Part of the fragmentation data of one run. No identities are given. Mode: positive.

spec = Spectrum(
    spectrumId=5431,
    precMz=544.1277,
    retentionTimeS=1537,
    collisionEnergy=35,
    data={348.1339: 999, 454.0462: 216, 422.0456: 124, 219.1599: 81, 526.1051: 50, 470.0717: 47}
)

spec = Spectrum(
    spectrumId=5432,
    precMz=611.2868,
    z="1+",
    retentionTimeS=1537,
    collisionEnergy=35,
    data={398.2456: 999, 449.2520: 965, 448.2211: 446, 397.2585: 395, 578.2297: 351, 450.3220: 255, 399.2518: 197, 195.0865: 128, 366.2108: 125, 437.1987: 119, 369.2191: 119, 579.3914: 96, 196.1199: 79, 436.2579: 69, 236.1606: 69, 368.1207: 62, 365.1852: 56, 593.2474: 50, 237.1941: 39, 592.2604: 36, 174.1071: 30, 367.2172: 30}
)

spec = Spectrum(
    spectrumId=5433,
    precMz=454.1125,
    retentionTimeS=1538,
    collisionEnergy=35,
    data={219.1190: 999, 324.9340: 461, 348.0609: 454, 250.9843: 182, 308.1467: 151, 380.0384: 124, 179.0800: 105, 202.0601: 73, 379.0234: 57, 285.0794: 51, 438.9091: 35}
)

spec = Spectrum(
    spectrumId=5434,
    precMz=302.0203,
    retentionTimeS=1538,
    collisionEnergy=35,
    data={260.9485: 999, 278.8279: 395, 283.1476: 231, 284.1465: 224, 260.2894: 168, 244.1902: 167, 186.2173: 64, 258.1413: 60, 256.0901: 59, 243.0660: 53, 242.1637: 51, 295.7558: 49, 273.7730: 48, 259.1796: 42, 185.0038: 40, 214.0029: 40, 227.1353: 39, 205.0638: 38, 145.1613: 32, 241.2886: 30}
)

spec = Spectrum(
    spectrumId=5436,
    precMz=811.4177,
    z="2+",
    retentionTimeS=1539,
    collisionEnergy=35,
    data={736.5988: 999, 680.5023: 264, 679.7874: 214, 737.4843: 198, 788.0642: 166, 1164.5815: 149, 666.0328: 127, 1165.5579: 90, 723.0918: 86, 793.1127: 66, 722.3414: 65, 801.7471: 64, 1065.4775: 61, 1221.5553: 55, 1066.5073: 48, 788.9606: 41, 994.3813: 38, 1222.6182: 37, 667.0169: 37, 727.8148: 33, 1166.6206: 31}
)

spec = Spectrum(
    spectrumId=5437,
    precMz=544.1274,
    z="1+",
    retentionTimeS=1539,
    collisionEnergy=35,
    data={348.0828: 999, 454.0972: 213, 422.0417: 99, 219.0881: 89, 525.9619: 48, 470.0822: 45}
)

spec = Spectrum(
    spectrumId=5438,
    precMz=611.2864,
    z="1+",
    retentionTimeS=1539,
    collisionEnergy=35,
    data={449.2314: 999, 398.2897: 935, 397.2531: 462, 448.2136: 416, 578.2368: 319, 450.2869: 191, 399.3104: 161, 437.2009: 143, 195.0395: 127, 366.2876: 115, 369.1945: 98, 579.3078: 71, 196.1499: 67, 436.2033: 66, 365.2444: 60, 368.1981: 59, 236.2285: 46, 237.2708: 42, 593.2583: 42, 592.2773: 39, 367.2558: 37}
)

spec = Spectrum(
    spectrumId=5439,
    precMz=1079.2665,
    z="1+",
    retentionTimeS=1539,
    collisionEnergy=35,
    data={1054.2812: 999, 696.1133: 459, 884.3976: 405, 836.6614: 367, 965.4951: 126, 1070.5203: 92}
)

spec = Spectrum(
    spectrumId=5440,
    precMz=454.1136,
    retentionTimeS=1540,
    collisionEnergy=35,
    data={219.1625: 999, 324.8973: 450, 348.1918: 375, 251.1526: 231, 380.2251: 131, 308.1829: 124, 378.9842: 103, 285.0384: 61, 439.0151: 56, 179.1791: 51, 202.0732: 46, 439.9477: 42, 438.3152: 38, 340.2194: 37, 211.0943: 33, 305.0607: 33, 291.1388: 31}
)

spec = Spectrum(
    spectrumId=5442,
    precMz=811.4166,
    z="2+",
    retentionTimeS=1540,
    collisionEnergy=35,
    data={736.5866: 999, 680.4991: 311, 679.8307: 286, 737.5038: 241, 788.1284: 172, 1164.5244: 152, 666.0862: 124, 1165.5974: 112, 723.1780: 74, 1065.5065: 71, 722.3458: 68, 1221.6154: 64, 793.2510: 63, 789.0617: 63, 728.0417: 47, 801.8182: 47, 1222.5813: 43, 1066.4642: 40, 793.8556: 39, 681.4147: 34}
)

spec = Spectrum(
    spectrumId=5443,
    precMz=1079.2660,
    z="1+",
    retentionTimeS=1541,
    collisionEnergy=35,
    data={1030.2676: 999, 997.4515: 451, 885.1179: 182, 994.7942: 165, 974.0562: 106, 679.0968: 89, 863.3521: 89, 897.2529: 73}
)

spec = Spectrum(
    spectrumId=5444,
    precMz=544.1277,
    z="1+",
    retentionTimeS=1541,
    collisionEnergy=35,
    data={348.1841: 999, 454.0208: 248, 421.9877: 90, 219.0866: 77, 469.9391: 64, 526.0147: 36}
)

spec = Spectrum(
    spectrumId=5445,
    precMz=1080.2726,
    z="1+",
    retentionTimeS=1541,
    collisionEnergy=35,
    data={1049.5288: 999, 463.1715: 742, 945.1932: 396, 464.2669: 341, 541.5032: 252, 917.4719: 206, 1018.6290: 126}
)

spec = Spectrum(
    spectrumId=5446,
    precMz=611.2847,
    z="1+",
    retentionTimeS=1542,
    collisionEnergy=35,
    data={449.2060: 999, 398.2191: 949, 448.1923: 426, 397.2251: 395, 578.2242: 316, 450.2576: 194, 399.1918: 176, 195.1386: 148, 437.1476: 128, 366.2419: 124, 369.2017: 98, 436.2034: 77, 579.2603: 69, 365.3475: 69, 236.2330: 61, 196.2064: 56, 368.2002: 49, 592.4808: 45, 367.3436: 43, 593.2689: 34}
)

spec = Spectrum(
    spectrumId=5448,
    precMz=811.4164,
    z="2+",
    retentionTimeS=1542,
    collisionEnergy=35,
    data={736.5753: 999, 680.5070: 341, 679.8542: 262, 737.4658: 189, 1164.6094: 177, 788.1308: 173, 722.6088: 146, 666.0701: 114, 1165.6353: 102, 801.7303: 77, 1065.4451: 75, 793.6556: 71, 1221.5465: 66, 789.0329: 53, 1222.6212: 52, 994.5267: 49, 727.6867: 40, 1066.5657: 34, 723.5493: 33, 1166.5870: 30}
)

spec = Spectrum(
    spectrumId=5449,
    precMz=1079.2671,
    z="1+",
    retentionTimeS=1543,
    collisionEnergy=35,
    data={1008.2977: 999, 1004.7169: 566, 757.2794: 477, 1060.8198: 476, 708.5963: 410, 1057.2052: 255, 943.3489: 254, 1061.5535: 199, 665.4575: 171, 927.8253: 167, 463.2524: 148}
)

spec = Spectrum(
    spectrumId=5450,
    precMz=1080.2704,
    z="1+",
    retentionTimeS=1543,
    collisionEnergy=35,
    data={464.1282: 999, 886.5179: 633, 463.4333: 456, 856.2632: 364, 964.5603: 351, 1011.2805: 335, 1047.4270: 293, 594.5137: 131}
)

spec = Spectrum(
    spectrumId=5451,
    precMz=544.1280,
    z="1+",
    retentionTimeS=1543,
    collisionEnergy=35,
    data={348.1212: 999, 454.0415: 349, 526.0085: 102, 422.0094: 93, 219.1587: 74, 470.0204: 54}
)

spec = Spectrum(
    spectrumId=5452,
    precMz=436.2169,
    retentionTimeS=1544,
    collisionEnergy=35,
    data={418.0363: 999, 382.7497: 309, 381.1912: 234, 391.0060: 234, 404.1512: 223, 420.1514: 209, 341.0984: 198, 334.8701: 193, 416.2696: 161, 427.0889: 150, 412.5000: 138, 269.0577: 136, 373.2108: 133, 391.8468: 133, 428.1850: 127, 397.8711: 127, 380.0154: 112, 354.3530: 107, 400.9413: 105, 351.2416: 93, 434.1377: 90, 394.2299: 87}
)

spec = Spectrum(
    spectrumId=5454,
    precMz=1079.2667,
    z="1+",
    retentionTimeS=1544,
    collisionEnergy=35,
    data={912.6282: 999, 1021.8253: 593, 1061.5281: 522, 1051.6603: 314, 707.3016: 310, 1033.0676: 291, 723.5248: 273, 465.1723: 246, 949.8082: 242, 705.2607: 173, 879.3879: 133}
)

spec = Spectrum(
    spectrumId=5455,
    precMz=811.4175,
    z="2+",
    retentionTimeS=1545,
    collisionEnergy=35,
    data={736.3372: 999, 737.0599: 906, 680.0450: 831, 788.2693: 312, 1164.5404: 277, 666.0172: 212, 722.6089: 205, 681.0466: 191, 1165.5581: 168, 801.7584: 147, 1065.4313: 130, 793.7816: 121, 1221.6239: 119, 1222.5710: 83, 727.6857: 77, 738.0001: 73, 1066.5149: 71, 994.4411: 64, 723.4909: 62, 789.2424: 61, 728.5273: 52, 1166.5420: 51}
)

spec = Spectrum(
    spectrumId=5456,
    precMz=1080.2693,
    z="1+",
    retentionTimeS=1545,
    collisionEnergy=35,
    data={1057.0822: 999, 1035.1804: 468, 966.5427: 370, 740.5781: 264, 556.1880: 155, 464.5425: 155}
)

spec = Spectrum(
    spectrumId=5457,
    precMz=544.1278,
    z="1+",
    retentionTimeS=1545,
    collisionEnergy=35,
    data={348.1015: 999, 454.0328: 239, 526.0078: 90, 219.1608: 69, 422.0652: 67, 469.8969: 36}
)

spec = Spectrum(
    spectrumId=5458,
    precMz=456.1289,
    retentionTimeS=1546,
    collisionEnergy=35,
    data={219.0897: 999, 348.1273: 490, 326.8695: 405, 251.0303: 150, 308.1390: 136, 380.1187: 105, 179.0343: 104, 202.0776: 86, 381.1537: 72}
)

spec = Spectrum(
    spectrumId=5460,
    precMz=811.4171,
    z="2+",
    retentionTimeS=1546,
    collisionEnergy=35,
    data={736.6049: 999, 680.0770: 470, 788.1268: 185, 1164.5575: 164, 737.5071: 164, 722.6528: 125, 681.0024: 102, 1165.5482: 96, 666.5836: 85, 1065.4672: 79, 801.8209: 72, 793.6143: 68, 665.7927: 66, 1221.5487: 61, 1222.5903: 51, 788.9997: 43, 727.7545: 42, 994.4929: 40, 1066.4219: 40, 792.7672: 40}
)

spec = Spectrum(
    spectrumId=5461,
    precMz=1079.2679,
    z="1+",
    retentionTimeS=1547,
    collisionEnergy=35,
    data={964.9926: 999, 723.6311: 792, 642.3030: 610, 800.2750: 561, 432.1339: 406, 1010.1343: 406, 831.3042: 323, 945.2933: 322, 997.8113: 195, 462.9412: 167, 927.3409: 157, 1051.5468: 157, 987.7721: 118}
)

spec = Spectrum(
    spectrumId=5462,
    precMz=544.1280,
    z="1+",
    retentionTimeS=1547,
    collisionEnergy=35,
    data={348.1309: 999, 453.9999: 169, 219.1390: 84, 525.8995: 79, 421.9764: 78}
)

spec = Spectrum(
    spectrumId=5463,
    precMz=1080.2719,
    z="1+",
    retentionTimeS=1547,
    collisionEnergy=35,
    data={996.9329: 999, 903.9995: 999, 741.9250: 903, 300.0899: 814, 488.0604: 591, 700.0579: 555, 903.3232: 452, 457.3445: 359, 553.0095: 181, 898.5122: 181, 371.3172: 163}
)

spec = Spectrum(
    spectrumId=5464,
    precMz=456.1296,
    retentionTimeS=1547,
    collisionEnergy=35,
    data={219.0980: 999, 348.0993: 500, 326.9037: 443, 251.1512: 160, 308.1334: 147, 179.0371: 102, 380.1138: 81, 202.0784: 76, 381.1159: 53}
)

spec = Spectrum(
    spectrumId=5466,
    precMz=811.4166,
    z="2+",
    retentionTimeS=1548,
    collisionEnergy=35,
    data={737.0449: 999, 736.2717: 817, 680.1189: 784, 1164.5278: 206, 787.9017: 185, 722.7443: 181, 788.5814: 159, 1165.4823: 149, 793.9366: 121, 681.0031: 118, 665.7720: 105, 666.3868: 104, 1221.5282: 97, 801.6716: 97, 1222.7158: 87, 1065.4452: 83, 793.0532: 81, 1066.4863: 78, 727.6795: 71, 666.9883: 54, 1166.6117: 52, 738.0311: 49}
)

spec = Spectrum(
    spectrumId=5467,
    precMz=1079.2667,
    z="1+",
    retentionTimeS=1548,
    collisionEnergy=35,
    data={1029.6265: 999, 990.6748: 948, 991.5901: 747, 721.8721: 746, 1017.1238: 731, 980.2583: 706, 1061.3687: 589, 844.3448: 430, 529.3195: 291, 567.0409: 231}
)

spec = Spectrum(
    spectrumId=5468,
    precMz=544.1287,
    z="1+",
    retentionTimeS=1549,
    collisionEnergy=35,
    data={348.1455: 999, 453.9883: 137, 421.9517: 89, 219.1699: 78, 525.8942: 61}
)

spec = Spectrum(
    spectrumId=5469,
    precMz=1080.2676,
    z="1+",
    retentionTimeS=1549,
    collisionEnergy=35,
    data={577.1541: 999, 900.8317: 967, 464.0415: 849, 1049.8110: 704, 845.3265: 505, 1043.1443: 335}
)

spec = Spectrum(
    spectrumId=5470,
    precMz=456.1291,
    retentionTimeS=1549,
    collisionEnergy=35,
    data={219.1208: 999, 348.1032: 486, 326.9481: 398, 308.0622: 161, 251.0732: 144, 380.1736: 104, 179.1492: 91, 202.0949: 87, 381.1197: 79}
)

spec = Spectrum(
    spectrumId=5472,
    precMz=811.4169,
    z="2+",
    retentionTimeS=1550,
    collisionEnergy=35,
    data={736.5811: 999, 680.6721: 307, 679.7896: 231, 737.4905: 189, 1164.5840: 160, 666.0699: 131, 722.6224: 112, 788.5922: 109, 787.8442: 106, 1165.6298: 96, 793.1999: 71, 801.8170: 65, 1065.4436: 62, 1221.5764: 52, 1222.5654: 45, 793.9844: 44, 727.9608: 37, 1166.6898: 35}
)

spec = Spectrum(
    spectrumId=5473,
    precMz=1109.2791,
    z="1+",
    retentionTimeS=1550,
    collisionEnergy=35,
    data={1051.4535: 999, 945.0712: 301, 1091.3665: 276, 1047.1515: 219, 1076.3351: 131, 789.2255: 86, 1036.5444: 76}
)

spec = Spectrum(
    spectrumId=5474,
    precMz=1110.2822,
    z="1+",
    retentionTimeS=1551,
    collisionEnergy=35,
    data={1051.6405: 999, 1062.7075: 563, 1092.5486: 547, 1091.4105: 367, 1052.9771: 324, 838.0745: 304, 1093.1814: 298, 1037.5977: 272, 1081.4358: 201, 896.4019: 164, 631.9678: 146, 897.9188: 136, 646.4736: 100, 1022.6307: 98, 828.7183: 79, 934.4159: 75, 910.3126: 61, 1047.5701: 58, 1066.4521: 54, 981.5457: 36, 765.5363: 33}
)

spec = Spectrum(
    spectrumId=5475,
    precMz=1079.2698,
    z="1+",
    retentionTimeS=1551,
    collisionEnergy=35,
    data={755.5482: 999, 612.3917: 780, 989.4340: 731, 987.0391: 717, 838.1075: 516, 1060.6228: 458, 1051.9473: 409, 948.6360: 254, 856.7313: 239, 1079.2734: 109}
)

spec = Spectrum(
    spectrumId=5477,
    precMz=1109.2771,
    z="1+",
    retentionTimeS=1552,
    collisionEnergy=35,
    data={1091.6218: 999, 1050.7075: 647, 1051.6805: 552, 809.8993: 380, 849.6638: 255, 595.1771: 198, 770.8660: 138, 1047.6451: 122, 1037.0421: 113, 353.2882: 112, 1022.6243: 102, 752.9061: 91, 1081.7222: 61, 1033.8191: 60}
)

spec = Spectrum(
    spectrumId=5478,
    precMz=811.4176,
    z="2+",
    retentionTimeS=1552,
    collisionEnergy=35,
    data={736.5901: 999, 680.0673: 488, 788.0975: 169, 1164.5072: 145, 722.6000: 141, 737.5447: 133, 666.0556: 109, 681.0389: 94, 1165.5018: 87, 1065.4751: 81, 793.6010: 72, 801.7349: 70, 1221.5638: 65, 1066.5330: 48, 789.0206: 47, 1222.5386: 42, 994.4156: 40, 1166.6943: 34, 792.8841: 34}
)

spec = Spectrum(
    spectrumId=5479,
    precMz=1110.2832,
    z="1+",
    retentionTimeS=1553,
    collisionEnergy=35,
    data={1051.6804: 999, 1091.4871: 379, 1052.8511: 361, 1066.5671: 228, 485.1089: 158, 1024.0660: 151, 506.1368: 107, 875.2996: 99, 677.3280: 89, 981.8463: 83, 980.5967: 76, 463.2346: 74, 778.0977: 59, 1092.2645: 48}
)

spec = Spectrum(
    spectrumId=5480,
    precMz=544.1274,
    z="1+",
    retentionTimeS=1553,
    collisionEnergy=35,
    data={348.1380: 999, 422.0941: 232, 454.0170: 170, 525.9551: 131, 219.1936: 90, 486.0282: 35}
)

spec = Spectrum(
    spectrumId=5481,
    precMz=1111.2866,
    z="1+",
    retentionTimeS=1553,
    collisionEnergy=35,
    data={1053.6963: 999, 1052.6244: 772, 1092.5587: 396, 981.3027: 366, 935.7590: 333, 874.7096: 297, 1071.1150: 296, 823.2937: 237, 338.9544: 214, 363.7106: 214, 1094.5437: 187, 978.2686: 162, 1025.1995: 157, 963.4279: 106, 965.4944: 94, 1039.6625: 94, 442.3358: 88, 949.4800: 65}
)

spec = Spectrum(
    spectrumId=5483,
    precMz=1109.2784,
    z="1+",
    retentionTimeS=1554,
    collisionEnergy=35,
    data={1051.5083: 999, 808.2854: 209, 1066.0115: 168, 925.4769: 166, 601.9754: 155, 1046.8243: 146, 1047.9902: 136, 1003.3921: 120, 946.1421: 103, 484.9280: 103, 1081.7648: 99, 1080.5808: 91, 574.0811: 87, 651.2990: 76, 836.4961: 56, 1091.1272: 51, 642.5223: 44, 1052.1902: 35}
)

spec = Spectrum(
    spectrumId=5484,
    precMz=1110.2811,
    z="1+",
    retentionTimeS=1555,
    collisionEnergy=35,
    data={1052.6548: 999, 1051.5304: 925, 1091.8660: 665, 968.4437: 556, 1093.0815: 226, 1081.6256: 213, 935.7273: 168, 1094.8708: 151, 638.5339: 140, 749.3042: 127, 963.3483: 90, 1045.1121: 85}
)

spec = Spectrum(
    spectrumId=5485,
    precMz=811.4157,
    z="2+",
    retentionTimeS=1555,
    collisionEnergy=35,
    data={736.3858: 999, 737.0596: 919, 680.0883: 844, 1164.5288: 305, 722.6144: 224, 788.5933: 215, 666.0569: 198, 787.8701: 178, 681.0255: 171, 1165.5175: 153, 793.2325: 142, 1065.4945: 139, 1221.5405: 112, 801.7050: 107, 1222.5964: 87, 1066.5100: 70, 727.7426: 68, 1166.5375: 67, 994.4571: 62, 794.0987: 55, 666.9719: 49, 723.5226: 47}
)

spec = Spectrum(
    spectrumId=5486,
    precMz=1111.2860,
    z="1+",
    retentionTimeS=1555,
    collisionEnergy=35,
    data={1052.7533: 999, 1092.5488: 339, 1049.0712: 170, 779.2220: 161, 611.5237: 143, 982.4818: 131, 755.7203: 119, 1053.9745: 92, 632.6244: 90, 996.9320: 78, 1068.2159: 63, 1058.6230: 49, 358.3721: 36, 869.3573: 35}
)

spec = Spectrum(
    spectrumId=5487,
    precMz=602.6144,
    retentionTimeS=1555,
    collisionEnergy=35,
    data={586.9758: 999, 512.9673: 661, 584.2752: 531, 555.9959: 515, 546.9302: 490, 514.0783: 463, 579.4259: 460, 557.8991: 363, 499.0672: 359, 557.0219: 350, 407.4452: 337, 416.1138: 306, 551.3509: 297, 559.1856: 273, 497.7272: 269, 538.6697: 208, 360.3375: 208, 492.5690: 207, 585.1933: 205, 553.2922: 191, 479.7720: 174, 587.6836: 170}
)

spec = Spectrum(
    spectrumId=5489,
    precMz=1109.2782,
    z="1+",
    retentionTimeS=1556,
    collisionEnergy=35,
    data={1051.3055: 999, 1053.0441: 878, 1051.9182: 861, 1023.5029: 827, 1065.0348: 733, 463.1320: 645, 952.5089: 422, 597.6229: 335, 1034.8712: 320, 1091.8794: 253, 946.6892: 219, 1081.1443: 199, 1050.7014: 125, 647.1255: 124}
)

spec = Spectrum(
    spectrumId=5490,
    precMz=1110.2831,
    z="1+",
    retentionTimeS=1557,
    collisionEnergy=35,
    data={1051.5360: 999, 885.6176: 115, 952.7098: 93, 710.1062: 85, 898.2009: 79, 463.0243: 78, 985.8375: 62, 934.0947: 62, 1052.8419: 59, 949.3229: 48, 911.5083: 45, 486.3188: 42, 977.7438: 39, 1091.8204: 37, 1092.7273: 35, 595.6168: 33}
)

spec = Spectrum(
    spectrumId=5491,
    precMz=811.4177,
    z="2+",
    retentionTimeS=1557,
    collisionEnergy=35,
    data={736.6235: 999, 680.0821: 458, 788.1230: 183, 1164.5437: 152, 737.3898: 150, 722.6088: 134, 1165.5509: 95, 681.0275: 87, 1221.5839: 83, 666.5121: 83, 793.1318: 78, 1065.5049: 67, 665.7857: 63, 801.7780: 60, 1222.6272: 53, 1066.4741: 47, 994.4856: 40, 789.1223: 40, 794.0693: 38, 727.6112: 35, 1166.5188: 34, 738.0012: 33}
)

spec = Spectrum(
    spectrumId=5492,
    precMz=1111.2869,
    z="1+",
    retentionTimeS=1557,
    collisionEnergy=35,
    data={1070.9099: 999, 1093.5216: 876, 1092.6273: 722, 1052.5671: 590, 1053.9612: 447, 1048.7776: 425, 708.1233: 420, 1025.8196: 408, 995.7749: 385, 1095.8710: 377, 1000.2610: 190, 1051.5599: 175, 595.4889: 148, 1067.6636: 70}
)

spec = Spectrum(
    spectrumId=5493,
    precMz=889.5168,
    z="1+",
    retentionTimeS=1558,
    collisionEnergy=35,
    data={871.4179: 999, 876.6035: 949, 387.9581: 840, 737.1287: 789, 862.2420: 581, 451.0530: 568, 454.0878: 541, 727.1683: 529, 827.9525: 463, 859.7121: 462, 860.6581: 450, 814.4206: 448, 739.0696: 442, 591.3164: 424, 786.9864: 350, 801.8469: 328, 706.9106: 295, 759.2964: 294, 717.3666: 274, 855.8956: 255, 743.7361: 245, 390.7785: 245}
)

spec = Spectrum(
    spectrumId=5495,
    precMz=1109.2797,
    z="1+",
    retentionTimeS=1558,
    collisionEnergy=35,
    data={1051.3833: 999, 980.4893: 424, 1065.8899: 348, 1091.6487: 343, 842.8474: 321, 963.5470: 296, 1090.6685: 266, 713.3781: 207, 1052.1118: 159, 320.9712: 147, 1058.6331: 121, 771.3077: 107, 1045.6230: 87, 997.0450: 87, 530.3550: 82, 1023.6833: 67}
)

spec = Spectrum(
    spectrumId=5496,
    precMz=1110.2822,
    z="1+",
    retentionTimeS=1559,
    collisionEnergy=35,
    data={1051.6221: 999, 1052.7100: 421, 1092.8079: 332, 839.8115: 271, 1073.4830: 162, 918.5656: 157, 754.1613: 146, 980.8428: 126, 1091.6519: 125, 946.6252: 112, 864.2408: 77, 1024.7719: 66, 625.8722: 64, 852.3063: 63, 522.0415: 52, 825.1646: 43, 463.3801: 38, 578.5620: 32}
)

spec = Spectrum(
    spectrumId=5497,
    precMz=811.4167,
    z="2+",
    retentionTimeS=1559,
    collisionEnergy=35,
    data={736.3138: 999, 736.9167: 947, 680.0999: 928, 788.1121: 423, 737.5482: 315, 1164.5352: 291, 666.0936: 283, 722.6544: 241, 1165.5414: 156, 681.0759: 152, 1065.4335: 135, 793.1605: 135, 1221.5125: 129, 801.7011: 117, 727.7816: 105, 1222.5969: 93, 723.5306: 92, 1066.5325: 77, 994.4599: 73, 1166.4773: 68, 788.9868: 67, 308.1748: 52}
)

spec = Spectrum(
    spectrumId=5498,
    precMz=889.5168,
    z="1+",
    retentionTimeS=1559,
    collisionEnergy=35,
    data={871.1132: 999, 743.1696: 840, 633.1167: 677, 842.7599: 628, 670.3699: 599, 868.6268: 596, 747.0069: 458, 647.1419: 433, 654.3136: 398, 758.7950: 394, 713.0667: 370, 581.5043: 316, 614.7387: 314, 583.3815: 310, 729.4185: 269, 870.0037: 254, 285.2957: 215, 790.5150: 206, 522.9406: 206, 848.9774: 193, 758.1174: 179, 845.5342: 158}
)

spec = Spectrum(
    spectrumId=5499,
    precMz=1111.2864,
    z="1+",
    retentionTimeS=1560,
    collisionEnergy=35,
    data={1052.7937: 999, 1092.8041: 487, 1093.6750: 238, 1051.4028: 156, 1059.0477: 145, 1082.5493: 130, 868.4452: 126, 768.3770: 125, 1089.2360: 119, 791.5099: 115, 646.2375: 105, 1048.3794: 86, 948.9235: 80, 354.1670: 72, 1088.2336: 65, 597.5649: 63, 1018.0331: 62, 1078.4382: 62, 1053.7712: 51, 953.8030: 47, 904.4503: 42, 1080.8391: 34}
)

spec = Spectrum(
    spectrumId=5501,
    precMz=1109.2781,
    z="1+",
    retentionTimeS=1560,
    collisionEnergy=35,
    data={1051.6443: 999, 1091.4595: 242, 980.5835: 208, 934.5664: 153, 1036.9113: 144, 1050.3477: 113, 1034.0464: 47, 1076.8147: 38}
)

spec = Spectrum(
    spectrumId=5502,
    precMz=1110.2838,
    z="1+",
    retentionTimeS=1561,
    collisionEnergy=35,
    data={1051.6877: 999, 1052.5497: 932, 1091.8068: 577, 849.5269: 272, 1065.5527: 261, 1057.6854: 250, 921.8295: 225, 707.1584: 208, 823.0397: 187, 1023.7761: 175, 767.5807: 159, 339.6814: 158, 1013.6941: 151, 1066.2627: 142, 1084.3630: 139, 856.5126: 136, 674.3075: 127, 754.4517: 121, 1053.4617: 118, 979.6873: 84, 1066.9087: 43, 878.0378: 40}
)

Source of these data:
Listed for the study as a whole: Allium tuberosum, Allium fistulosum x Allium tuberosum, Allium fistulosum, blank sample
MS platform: LTQ-FT (Thermo Fisher Scientific)
Sample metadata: organism: Allium fistulosum; cultivar: Nissatonegi; tissue: leaf
Data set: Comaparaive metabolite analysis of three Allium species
